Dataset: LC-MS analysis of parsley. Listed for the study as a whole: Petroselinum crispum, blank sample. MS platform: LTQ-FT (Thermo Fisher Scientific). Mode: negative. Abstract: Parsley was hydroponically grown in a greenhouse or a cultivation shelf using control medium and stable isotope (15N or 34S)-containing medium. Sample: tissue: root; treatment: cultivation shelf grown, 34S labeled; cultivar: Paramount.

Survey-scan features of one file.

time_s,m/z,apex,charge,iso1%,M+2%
3759,743.2602,2.1e4,1,33,-
3762,608.2449,2.8e4,1,30,-
3764,654.2862,2.6e4,1,30,-
3769,611.2819,3.1e4,1,31,5
3777,798.2653,5.6e4,1,36,7
3784,598.2604,2.6e4,1,31,-
3787,628.2708,3.1e4,1,29,-
3792,782.2901,5.7e4,1,36,-
3799,403.2238,3.8e4,1,22,-
3799,578.2343,1.6e4,1,28,-
3802,610.2603,2.4e4,1,36,6
3802,1001.4967,1.3e4,1,48,14
3802,801.2655,1.3e4,1,37,9
3802,955.4910,1.2e4,1,53,11
3807,743.2593,6.7e4,1,28,6
3810,528.2074,1.9e4,1,27,-
3810,756.2813,1.3e4,1,36,11
3815,725.2675,1.9e4,1,28,-
3817,809.4326,2.3e4,1,45,10
3817,582.2654,1.9e4,1,30,-
3817,818.2914,1.4e4,1,41,-
3820,724.2550,2.9e4,-,-,-
3820,607.2508,1.6e4,1,30,-
3827,564.2382,1.8e4,1,28,6
3827,628.2708,1.8e4,1,32,-
3845,403.2237,1.2e4,1,24,-
3853,657.1970,1.6e4,1,46,9
3856,624.2755,7.4e4,1,29,5
3863,575.2246,2.6e4,1,28,4
3866,782.2903,3.4e4,1,42,-
3866,570.2656,1.4e4,1,23,-
3873,608.2450,2.6e4,1,35,-
3876,725.2694,1.8e4,1,35,-
3880,1084.3718,1.2e4,1,55,-
3883,380.1703,7.1e4,1,17,-
3883,761.3480,5.3e4,1,45,9
3887,1018.4854,3.3e4,1,63,17
3887,1084.5347,2.8e4,1,59,28
3887,1023.4772,1.4e4,1,49,-
3889,991.4667,3.1e4,1,58,33
3889,181.0713,2.2e4,-,-,-
3889,449.2296,1.4e4,1,41,-
3889,1089.5131,1.4e4,1,73,-
3889,1433.7450,1.3e4,2,141,-
3889,830.2924,1.3e4,1,26,-
3920,609.2664,1.5e4,1,29,-
3922,638.2550,5.1e4,1,30,6
3927,727.2644,3.6e4,1,29,8
3933,564.2183,4.9e4,1,25,-
3940,566.2339,4.8e4,1,29,-
3940,575.2245,2.0e4,1,31,-
3945,181.0716,1.7e4,-,-,-
3953,449.2292,3.0e4,1,30,-
3963,670.2813,6.9e4,1,33,5
3963,628.2708,1.8e4,1,31,-
3966,596.2447,2.1e4,-,-,-
3966,181.0715,2.0e4,-,-,-
3969,925.4801,2.0e4,1,52,18
3969,311.0396,1.9e4,1,10,-
3971,748.3228,4.2e4,1,37,7
3976,551.1924,1.5e4,1,32,-
3989,638.2550,4.9e4,1,31,5
3999,716.3379,1.2e4,1,44,-
4004,566.2339,7.0e4,1,28,4
4004,475.3175,1.9e4,1,30,-
4004,779.4214,1.7e4,1,44,-
4017,689.2230,1.3e4,1,40,-
4020,536.2235,3.1e4,1,24,4
4020,181.0720,1.3e4,-,-,-
4035,596.2446,4.2e4,1,28,4
4038,344.9789,1.8e4,1,7,-
4040,280.9829,2.6e4,1,8,-
4043,751.3027,1.5e4,1,35,-
4050,632.3009,3.6e4,1,34,10
4050,738.2708,2.4e4,1,38,9
4056,1105.4081,5.6e4,1,72,25
4058,181.0713,2.0e4,1,10,-
4061,1016.3189,4.6e4,1,41,17
4063,520.2288,4.2e4,1,29,4
4063,562.2227,1.2e4,1,27,-
4068,621.2759,6.9e4,1,28,5
4071,405.2394,2.1e4,1,26,-
4076,591.2194,1.5e4,1,26,-
4076,621.2297,1.3e4,1,30,-
4078,682.2444,3.1e4,1,31,6
4078,607.2143,1.2e4,1,31,-
4081,611.2820,1.5e4,1,31,-
4088,181.0716,2.0e4,1,10,-
4093,971.4859,5.1e4,1,48,15
4098,661.1842,3.1e4,1,41,34
4098,1039.3253,2.0e4,1,53,19
4119,564.2184,1.7e4,1,29,-
4124,704.2780,3.2e4,1,37,8
4124,401.2080,1.9e4,1,23,5
4137,548.2436,1.5e4,1,28,8
4137,689.2231,1.4e4,1,42,-
4142,577.2402,7.3e4,1,27,4
4150,665.2658,1.3e4,1,35,-
4152,895.4694,2.5e4,1,47,13
4155,620.2647,1.9e4,1,33,11
4157,671.2132,1.4e4,1,35,-
4160,181.0715,2.0e4,-,-,-
4160,625.2076,1.6e4,1,47,-
4168,481.2556,1.7e4,-,-,-
4178,609.2664,1.5e4,1,28,-
4188,654.2860,6.1e4,1,30,6
4188,716.3387,1.5e4,1,39,10
4188,672.2969,1.4e4,1,29,-
4193,632.3013,6.2e4,1,31,7
4193,632.2816,2.0e4,1,29,29
4200,923.3141,4.4e4,1,52,14
4202,1185.5463,4.0e4,1,65,29
4205,181.0714,2.2e4,-,-,-
4205,572.2221,1.2e4,-,-,-
4209,1123.4715,2.0e4,-,-,-
4209,614.1560,1.7e4,-,-,-
4209,690.9246,1.6e4,-,-,-
4212,845.0870,1.5e4,-,-,-
4212,550.2051,1.4e4,1,26,-
4212,1154.3989,1.4e4,-,-,-
4212,518.0927,1.4e4,-,-,-
4212,254.0783,1.3e4,-,-,-
4212,562.5159,1.3e4,-,-,-
4214,964.8378,4.0e4,-,-,-
4214,562.0762,3.9e4,-,-,-
4214,967.4340,3.1e4,-,-,-
4214,747.0939,3.1e4,-,-,-
4214,1155.4075,3.0e4,-,-,-
4214,677.0286,3.0e4,-,-,-
4214,110.0496,2.8e4,-,-,-
4214,290.0621,2.8e4,-,-,-
4214,561.1989,2.7e4,-,-,-
4214,181.0719,2.6e4,-,-,-
4214,959.6870,2.6e4,-,-,-
4214,675.7564,2.6e4,-,-,-
4214,483.7255,2.2e4,-,-,-
4214,690.9144,1.9e4,-,-,-
4214,518.8404,1.9e4,-,-,-
4214,482.1041,1.9e4,-,-,-
4214,480.4935,1.5e4,-,-,-
4214,220.5052,1.5e4,-,-,-
4214,966.1332,1.5e4,-,-,-
4214,520.3420,1.3e4,-,-,-
4214,516.2332,1.3e4,-,-,-
4214,520.7189,1.3e4,-,-,-
4214,561.6371,1.3e4,-,-,-
4214,552.4925,1.3e4,-,-,-
4217,1097.4994,5.7e4,1,60,-
4217,1376.1216,5.2e4,2,136,-
4217,843.1052,4.7e4,-,-,-
4217,550.2209,4.7e4,1,44,-
4217,519.2150,4.6e4,1,24,-
4217,517.7198,4.3e4,-,-,-
4217,614.7454,4.2e4,-,-,-
4217,612.6505,4.0e4,-,-,-
4217,1102.4210,3.7e4,1,28,-
4217,516.9754,3.7e4,-,-,-
4217,750.2116,3.7e4,-,-,-
4217,562.9562,3.6e4,-,-,-
4217,962.2558,3.5e4,-,-,-
4217,306.0768,3.2e4,1,20,17
4217,748.6497,2.9e4,-,-,-
4217,220.3045,2.9e4,-,-,-
4217,1120.6252,2.8e4,-,-,-
4217,1124.1285,2.7e4,-,-,-
4217,272.0890,2.7e4,-,-,-
4217,563.8390,2.5e4,-,-,-
4217,560.3243,2.5e4,-,-,-
4217,673.2256,2.5e4,-,-,-
4217,481.1363,2.5e4,-,-,-
4217,610.5698,2.4e4,-,-,-
4217,690.9355,2.1e4,-,-,-
4217,518.4663,2.0e4,-,-,-
4217,483.0757,2.0e4,-,-,-
4217,614.1660,2.0e4,-,-,-
4217,846.0811,1.9e4,-,-,-
4217,615.7983,1.9e4,-,-,-
4217,479.8521,1.9e4,-,-,-
4217,1354.0222,1.8e4,-,-,-
4217,847.0779,1.8e4,-,-,-
4217,1125.8894,1.7e4,-,-,-
4217,550.2090,1.7e4,1,35,-
4217,613.6961,1.5e4,-,-,-
4217,674.4887,1.5e4,-,-,-
4217,482.4274,1.5e4,-,-,-
4217,1381.8264,1.4e4,-,-,-
4217,1343.9008,1.4e4,-,-,-
4217,550.3765,1.4e4,-,-,-
4217,517.3472,1.3e4,-,-,-
4217,840.1502,1.3e4,-,-,-
4217,1383.6011,1.3e4,-,-,-
4217,550.1024,1.3e4,-,-,-
4217,560.7612,1.3e4,-,-,-
4217,1102.5671,1.3e4,-,-,-
4219,550.2267,5.5e4,1,38,-
4219,1111.4569,2.6e4,1,57,-
4219,1127.6541,2.4e4,-,-,-
4219,1122.3742,2.3e4,-,-,-
4219,839.1697,1.8e4,-,-,-
4219,751.7801,1.6e4,-,-,-
